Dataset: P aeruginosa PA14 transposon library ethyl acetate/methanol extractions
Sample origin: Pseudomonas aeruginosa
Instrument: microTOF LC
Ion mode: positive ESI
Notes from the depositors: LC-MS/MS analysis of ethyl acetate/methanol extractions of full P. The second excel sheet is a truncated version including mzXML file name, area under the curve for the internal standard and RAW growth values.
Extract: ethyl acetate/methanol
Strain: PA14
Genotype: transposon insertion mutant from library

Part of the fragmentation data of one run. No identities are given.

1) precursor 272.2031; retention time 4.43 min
272.202	100
270.186	43
186.089	8
185.082	17
184.075	39
173.081	4
172.076	23
168.079	5
160.072	5
159.068	39

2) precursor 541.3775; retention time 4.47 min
273.201	12
272.200	100
271.187	15
270.184	69

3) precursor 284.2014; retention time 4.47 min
272.983	12
244.171	9
240.095	12
228.081	11
222.075	10
211.091	9
201.072	13
198.090	30
197.079	13
196.069	12
192.064	16
188.069	17
186.054	52
185.075	27
184.071	19
183.073	15
182.091	9
179.068	13
175.064	23
174.047	20
172.078	13
170.054	10
162.122	10
160.076	20
159.067	100
158.089	10
155.082	15
146.057	13
130.064	15
83.085	17

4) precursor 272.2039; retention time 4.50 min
272.201	100
270.185	17
186.090	3
185.080	9
184.075	19
173.080	5
172.076	24
168.081	3
160.073	5
159.067	39

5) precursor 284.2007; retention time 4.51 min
284.198	100
258.920	11
244.171	14
215.083	15
200.070	10
198.082	18
190.082	14
188.066	32
187.057	16
186.059	79
185.080	39
184.071	43
176.069	12
175.058	20
174.054	43
173.079	10
172.075	29
162.057	10
160.996	15
160.067	12
159.062	33
146.054	8
145.050	14
118.078	18

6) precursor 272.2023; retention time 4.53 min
272.200	100
270.184	29
198.087	2
186.086	4
185.080	10
184.074	30
175.062	4
173.081	7
172.077	24
168.080	3
160.072	6
159.068	44
158.061	2
147.068	2

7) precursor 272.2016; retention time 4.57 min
272.201	100
270.184	39
230.116	3
206.852	2
189.081	3
188.067	6
187.083	2
186.081	8
185.080	10
184.075	43
183.067	2
176.061	3
175.067	4
173.080	6
172.074	34
169.965	4
160.073	7
159.065	52
147.060	4
146.057	4
144.092	3

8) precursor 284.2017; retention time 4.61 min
284.199	100
270.190	8
233.056	6
228.187	5
223.150	5
214.116	8
202.084	7
201.087	5
200.079	4
198.099	17
193.835	8
189.082	5
188.072	15
186.056	46
185.075	19
184.072	41
176.036	9
175.064	21
174.060	6
173.088	6
172.075	39
168.076	9
159.069	16
147.068	5
146.063	15
144.077	5
116.049	8

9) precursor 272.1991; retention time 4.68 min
272.200	100
270.181	27
210.074	6
192.020	12
187.176	8
187.106	5
186.080	16
185.080	40
184.073	38
175.059	15
174.045	9
173.071	9
172.072	21
168.080	10
159.067	45
147.068	5

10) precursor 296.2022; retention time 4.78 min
296.201	100
242.115	3
225.111	7
224.102	4
212.112	3
211.097	9
210.094	19
208.102	4
200.098	5
199.080	3
198.090	8
197.080	6
196.076	9
187.093	4
186.085	15
185.083	13
184.073	38
183.065	14
179.111	4
173.083	12
172.076	22
168.080	4
163.122	4
160.078	11
159.068	50
158.066	4
155.083	3
146.060	4
145.050	4
140.066	4
130.074	3
128.068	3

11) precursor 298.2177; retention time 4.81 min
298.218	100
296.200	10
276.195	1
254.163	2
246.168	2
226.122	2
222.772	4
221.061	2
214.126	2
212.102	2
211.079	2
210.093	6
202.086	1
200.107	2
199.100	2
198.089	10
197.084	3
189.082	2
188.066	3
186.090	4
185.081	13
184.073	33
183.065	4
175.065	4
174.049	2
173.078	5
172.074	8
168.080	2
160.071	7
159.067	20
158.056	6
147.061	2
146.058	5
144.108	2
120.053	4
106.071	1

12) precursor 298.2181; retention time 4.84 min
298.218	100
296.199	13
241.144	2
212.112	3
210.090	7
198.092	3
187.101	3
186.088	8
185.083	12
184.075	35
182.092	3
177.044	4
175.065	2
174.054	7
173.082	4
172.078	12
168.089	5
162.058	4
160.067	8
159.068	48
156.173	3
147.077	3
117.062	2
115.057	3
104.046	4

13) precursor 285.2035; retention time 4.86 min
212.103	5
202.087	22
201.071	5
200.067	6
189.075	6
188.069	19
187.057	6
186.056	100
175.062	51
174.060	4
154.069	5
147.066	8
146.057	26
130.067	5

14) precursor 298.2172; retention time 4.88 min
298.216	100
296.202	9
274.757	2
270.190	1
237.898	1
224.110	2
214.029	2
212.108	2
211.096	2
210.092	4
208.074	1
200.103	1
198.091	8
186.093	7
185.082	12
184.076	30
183.072	2
176.076	2
173.082	3
172.075	23
170.058	2
168.084	4
160.074	4
159.067	20
158.068	4
145.050	1
144.077	2
132.088	1

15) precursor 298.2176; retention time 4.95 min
298.217	100
242.154	2
200.100	2
199.091	4
198.089	4
186.088	7
185.084	15
184.075	37
173.086	2
172.076	21
168.084	3
160.074	6
159.066	24

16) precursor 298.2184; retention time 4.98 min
298.216	100
296.199	2
275.190	1
258.234	1
242.144	1
214.121	1
212.093	1
198.089	6
186.091	6
185.084	15
184.075	32
175.056	2
174.096	2
173.082	5
172.076	14
168.082	5
160.068	2
159.067	30
157.073	1

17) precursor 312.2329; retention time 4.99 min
312.230	100
310.215	75
309.809	7
296.327	25
241.986	5
238.203	6
235.221	7
230.127	5
225.116	5
218.208	7
212.102	9
211.097	11
210.093	14
209.082	5
200.106	7
199.114	6
198.088	10
197.081	6
196.078	13
188.069	19
186.914	6
186.096	5
185.084	12
184.074	37
183.099	6
175.061	16
174.057	17
173.078	12
172.076	48
160.075	18
159.070	22
156.084	5
146.058	5
143.069	5
120.025	9
115.050	6

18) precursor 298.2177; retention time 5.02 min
298.216	100
198.089	6
187.090	2
186.092	4
185.080	30
184.075	38
183.067	2
173.080	5
172.073	22
169.086	2
168.083	5
160.079	2
159.066	22

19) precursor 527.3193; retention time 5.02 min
480.988	12
385.212	8
382.260	15
381.258	100
365.260	7
358.174	8
357.192	64
300.223	8
287.192	8
211.129	92
187.053	14
181.937	11

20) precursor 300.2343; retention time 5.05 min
300.232	100
298.216	45
186.087	6
185.081	11
184.075	21
173.083	3
172.075	14
168.079	3
160.070	4
159.067	22

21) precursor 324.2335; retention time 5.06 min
324.236	100
321.335	8
285.186	9
254.162	25
240.134	12
226.102	11
225.278	10
225.106	14
204.093	8
202.113	11
199.097	11
198.092	16
186.087	9
185.084	14
184.074	58
183.067	16
177.043	7
173.071	16
172.074	18
160.047	10
159.970	7
159.057	6
154.068	10
145.050	11
117.062	10
110.073	12

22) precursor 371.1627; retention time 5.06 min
369.384	11
326.331	4
325.331	23
324.325	100

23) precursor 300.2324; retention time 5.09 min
300.231	100
298.215	56
254.274	3
240.135	2
208.911	3
198.092	3
186.094	6
185.083	19
184.075	22
173.078	7
172.074	12
168.085	3
160.073	3
159.066	23
120.053	3

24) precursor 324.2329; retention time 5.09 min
324.233	100
322.159	3
271.259	3
238.124	3
224.113	5
212.107	4
211.082	4
210.092	4
199.105	4
198.089	15
186.085	7
185.078	8
184.074	20
183.069	4
182.109	3
173.080	8
172.075	54
170.057	9
168.081	4
162.074	2
160.075	9
159.067	19
158.058	4
146.027	3
123.117	5

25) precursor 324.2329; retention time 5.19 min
324.232	100
315.342	3
254.147	3
242.148	3
226.850	2
224.097	3
223.951	2
215.130	2
210.083	3
199.101	6
198.093	25
197.097	3
196.069	2
187.097	4
186.092	7
185.080	15
184.074	28
183.071	4
182.091	3
173.082	9
172.075	52
168.076	5
160.075	8
159.067	14
158.057	2
156.084	6
120.046	2
95.080	2

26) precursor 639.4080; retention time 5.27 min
639.411	100
472.194	6
425.379	5
391.203	6
381.194	5
379.179	8
343.094	6
335.124	5
333.225	5
310.146	6
287.160	7
234.117	7
215.083	6
200.097	7
127.038	5

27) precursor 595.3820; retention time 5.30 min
595.384	100
593.786	5
592.063	7
509.312	6
404.054	9
400.117	7
371.193	7
370.187	8
315.201	11
305.187	7
301.146	20
297.041	7
239.149	9
212.093	8
211.083	6
156.069	10
127.038	10
111.038	10

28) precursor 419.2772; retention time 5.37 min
419.273	100
350.202	8
342.244	8
340.321	8
320.228	7
171.056	15
142.056	8
117.069	8

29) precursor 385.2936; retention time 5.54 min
385.292	100
324.325	42
318.247	6
288.198	7
287.128	5
286.183	9
193.082	9
181.176	9
163.147	6
129.130	6
109.099	9

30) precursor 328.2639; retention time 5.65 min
328.262	100
326.249	26
317.122	5
289.130	5
275.126	4
245.119	4
214.122	4
210.093	6
201.087	9
197.088	3
193.056	5
190.091	4
186.101	7
185.085	3
184.077	17
173.088	5
172.078	12
171.983	3
160.068	6
159.067	6
142.984	5

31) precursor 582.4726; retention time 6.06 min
394.363	6
369.359	10
368.349	100
312.298	7
311.297	35
257.169	5
255.164	6
123.121	4
102.087	5

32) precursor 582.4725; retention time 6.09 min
582.464	11
455.378	5
395.362	4
384.349	4
383.200	4
379.168	5
374.022	5
370.358	6
369.351	33
368.716	4
368.350	100
351.169	6
343.129	5
328.311	11
324.313	5
312.296	10
311.297	31
298.107	6
287.185	7
269.195	8
239.168	4
233.144	4
209.068	9
173.069	5
134.095	6
115.036	8
102.091	14
84.081	7

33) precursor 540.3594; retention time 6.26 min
540.357	100
538.429	7
538.163	5
537.734	8
498.280	9
497.408	6
497.278	23
496.362	5
442.206	8
441.219	17
426.234	7
392.377	6
286.167	8
273.174	6
257.170	6
245.099	8
201.118	9
194.209	8
189.029	8

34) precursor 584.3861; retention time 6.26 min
584.382	100
437.320	11
434.074	6
385.225	7
368.342	10
271.144	5
269.196	6
267.191	6
263.153	8
106.952	6

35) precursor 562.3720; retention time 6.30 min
562.375	100
560.419	18
559.413	19
544.525	6
520.259	7
427.231	7
385.187	5
367.139	8
316.045	8
242.124	8
240.204	5
199.166	9
163.156	6

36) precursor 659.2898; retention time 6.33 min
659.287	100
589.488	6
520.315	6
518.325	5
396.248	5
391.151	7
363.142	5
361.165	7
335.214	8
325.197	7
301.229	6
298.217	5

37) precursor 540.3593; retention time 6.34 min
540.357	100
536.491	4
511.181	9
510.202	5
498.279	11
497.280	14
337.367	5
281.099	7
151.029	7
144.076	7
135.027	5

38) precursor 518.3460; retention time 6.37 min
518.340	100
516.348	11
515.396	15
507.312	4
483.731	4
314.211	6
267.149	4
263.070	4
251.072	4
248.122	4
213.078	4
203.120	6
177.111	8
141.047	4
89.056	6

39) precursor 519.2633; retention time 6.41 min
519.257	100
517.326	8
516.457	3
516.311	6
513.578	9
497.597	7
490.217	4
476.775	3
475.426	4
436.307	7
419.227	3
418.726	6
404.194	5
363.168	4
348.713	5
308.117	5
307.100	7
267.139	5
266.129	4
248.122	6
244.142	5
202.122	4
193.153	3

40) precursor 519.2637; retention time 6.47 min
519.265	100
517.368	13
516.441	8
516.332	9
504.246	4
503.244	4
463.247	4
461.164	6
457.421	4
419.236	6
405.233	5
401.252	4
364.189	4
363.173	10
307.114	19
303.181	5
260.163	4
258.142	6
251.142	3
248.128	6
243.127	6
202.122	5
153.057	7
